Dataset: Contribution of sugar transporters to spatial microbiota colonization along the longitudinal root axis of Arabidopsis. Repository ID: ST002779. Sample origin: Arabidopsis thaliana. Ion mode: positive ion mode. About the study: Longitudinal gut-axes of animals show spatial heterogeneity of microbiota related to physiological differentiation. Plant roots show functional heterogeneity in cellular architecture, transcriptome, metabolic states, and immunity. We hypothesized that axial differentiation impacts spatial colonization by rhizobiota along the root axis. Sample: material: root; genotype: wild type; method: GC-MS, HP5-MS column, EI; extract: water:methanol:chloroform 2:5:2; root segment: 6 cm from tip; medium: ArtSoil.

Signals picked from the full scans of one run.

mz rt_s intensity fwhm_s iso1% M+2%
131.036 569 1.3e4 2 - -
133.042 569 1.3e4 1 - -
117.043 569 1.0e4 2 - -
114.074 569 1.0e4 1 - -
100.021 569 8.0e3 2 - -
190.089 569 8.0e3 2 - -
132.032 569 7.7e3 1 - -
163.097 569 7.2e3 1 21 8
221.093 569 5.6e3 1 18 -
86.042 569 4.9e3 1 - -
61.012 569 4.3e3 2 - -
217.087 569 4.2e3 2 - -
72.040 569 3.4e3 2 - -
174.063 569 3.4e3 1 - -
203.100 569 3.3e3 1 - -
115.076 569 3.0e3 1 - -
144.050 569 4.8e3 2 - -
103.019 569 4.8e3 2 - -
88.058 569 3.8e3 2 - -
146.074 569 3.8e3 1 - -
103.056 569 3.3e3 2 - -
146.078 569 3.7e3 2 - -
156.120 571 1.2e4 1 13 5
221.084 572 4.3e3 1 22 16
141.084 575 2.2e4 2 12 5
247.081 578 4.2e3 1 - -
240.087 581 3.1e3 2 - -
221.084 581 8.9e3 2 - -
306.148 581 7.5e3 1 32 16
281.051 581 4.7e3 2 29 17
143.087 581 3.5e3 1 - -
117.072 582 9.2e3 1 - -
146.094 586 4.5e3 2 - -
202.107 586 2.8e4 1 - -
129.064 586 2.6e4 1 - -
293.154 586 2.5e4 1 - -
130.068 586 2.1e4 2 - -
203.089 586 2.1e4 1 - -
86.042 586 2.0e4 1 - -
320.152 586 1.8e4 1 27 14
149.054 586 1.7e4 2 - -
131.046 586 1.7e4 1 - -
132.035 586 1.6e4 1 - -
294.154 586 8.7e3 2 23 8
230.103 586 7.6e3 1 - -
204.091 586 7.6e3 1 - -
72.039 586 5.4e3 2 - -
191.092 586 5.3e3 1 24 12
87.057 586 4.8e3 1 - -
115.048 586 4.2e3 1 - -
60.028 586 3.7e3 1 - -
61.012 586 3.4e3 2 - -
160.065 586 3.3e3 2 - -
115.003 586 3.1e3 2 - -
186.104 586 3.0e3 1 - -
172.096 586 3.0e3 1 - -
133.042 587 1.5e4 2 - -
114.073 587 7.2e3 1 - -
159.088 587 5.2e3 2 - -
150.050 587 3.7e3 1 - -
163.097 587 3.5e3 1 - -
222.106 587 3.3e3 2 - -
71.086 587 1.2e4 1 10 -
85.101 587 6.9e3 2 - -
142.105 589 4.5e3 1 13 -
174.095 589 3.6e3 1 - -
191.092 592 2.7e4 1 19 9
149.054 592 1.4e4 2 - -
157.104 592 6.8e3 2 - -
131.037 592 6.2e3 6 - -
261.097 592 4.0e3 1 24 -
158.080 592 3.4e3 1 - -
129.071 592 3.4e3 1 - -
155.088 592 3.2e3 1 17 -
281.052 592 2.9e4 1 - -
355.070 592 1.7e4 1 35 23
282.051 592 8.1e3 2 - -
267.000 593 2.1e4 1 27 18
443.140 593 1.1e4 1 46 33
283.049 593 5.8e3 2 - -
207.034 593 4.0e3 3 - -
243.098 595 3.4e3 1 - -
103.056 601 3.5e3 2 - -
293.127 603 4.0e3 1 - -
184.039 603 3.3e3 2 - -
166.103 603 2.9e3 1 - -
235.098 603 9.8e3 2 - -
236.105 603 8.6e3 2 18 -
136.037 603 3.8e3 2 - -
373.088 604 1.7e4 2 31 17
61.011 605 3.5e3 3 - -
160.078 606 2.9e4 1 12 5
130.032 606 1.6e4 2 - -
116.088 606 1.2e4 2 - -
245.066 606 6.3e3 1 - -
117.036 606 7.1e3 2 13 -
234.095 606 3.5e3 2 - -
100.056 606 3.0e3 2 - -
228.065 609 1.3e4 1 15 7
110.021 609 3.9e3 2 - -
